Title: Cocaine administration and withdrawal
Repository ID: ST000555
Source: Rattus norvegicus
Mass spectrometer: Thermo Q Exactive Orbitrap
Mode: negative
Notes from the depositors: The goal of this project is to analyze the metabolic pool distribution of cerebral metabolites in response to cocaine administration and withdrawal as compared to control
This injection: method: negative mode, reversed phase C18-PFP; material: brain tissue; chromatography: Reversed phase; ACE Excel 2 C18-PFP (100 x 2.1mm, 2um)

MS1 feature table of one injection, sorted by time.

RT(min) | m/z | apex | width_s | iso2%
5.99 | 315.2 | 2.7e4 | 7 | -
5.99 | 927.9 | 2.5e4 | 3 | -
5.99 | 743.5 | 2.3e4 | 2 | -
5.99 | 886.2 | 2.3e4 | 4 | -
5.99 | 627.5 | 2.2e4 | 8 | -
5.99 | 823.4 | 2.1e4 | 3 | -
5.99 | 259.4 | 2.0e4 | 2 | -
5.99 | 673.0 | 2.0e4 | 3 | -
5.99 | 824.2 | 1.9e4 | 2 | -
5.99 | 349.0 | 1.8e4 | 2 | -
5.99 | 689.8 | 1.8e4 | 5 | -
5.99 | 834.6 | 1.7e4 | 5 | -
5.99 | 795.5 | 1.6e4 | 2 | -
5.99 | 195.2 | 1.5e4 | 2 | -
5.99 | 967.1 | 1.5e4 | 4 | -
5.99 | 806.2 | 1.4e4 | 3 | -
5.99 | 778.9 | 1.3e4 | 5 | -
5.99 | 644.6 | 1.3e4 | 4 | -
5.99 | 219.3 | 1.3e4 | 3 | -
5.99 | 380.4 | 1.3e4 | 5 | -
5.99 | 610.7 | 1.1e4 | 7 | -
5.99 | 747.1 | 1.1e4 | 4 | -
5.99 | 908.5 | 1.1e4 | 1 | -
5.99 | 289.3 | 9.7e3 | 4 | -
5.99 | 904.9 | 9.0e3 | 2 | -
5.99 | 175.1 | 8.5e3 | 5 | -
5.99 | 469.0 | 8.0e3 | 5 | -
6.00 | 763.5 | 5.7e4 | 1 | -
6.00 | 710.2 | 5.6e4 | 2 | -
6.00 | 692.2 | 3.3e4 | 2 | -
6.00 | 437.1 | 2.9e4 | 2 | -
6.00 | 648.7 | 2.4e4 | 7 | -
6.00 | 683.3 | 2.3e4 | 4 | -
6.00 | 701.5 | 2.3e4 | 3 | -
6.00 | 656.4 | 1.8e4 | 5 | -
6.00 | 724.0 | 1.8e4 | 2 | -
6.00 | 821.8 | 1.7e4 | 4 | -
6.00 | 521.6 | 1.6e4 | 2 | -
6.00 | 926.2 | 1.4e4 | 1 | -
6.00 | 221.3 | 1.4e4 | 2 | -
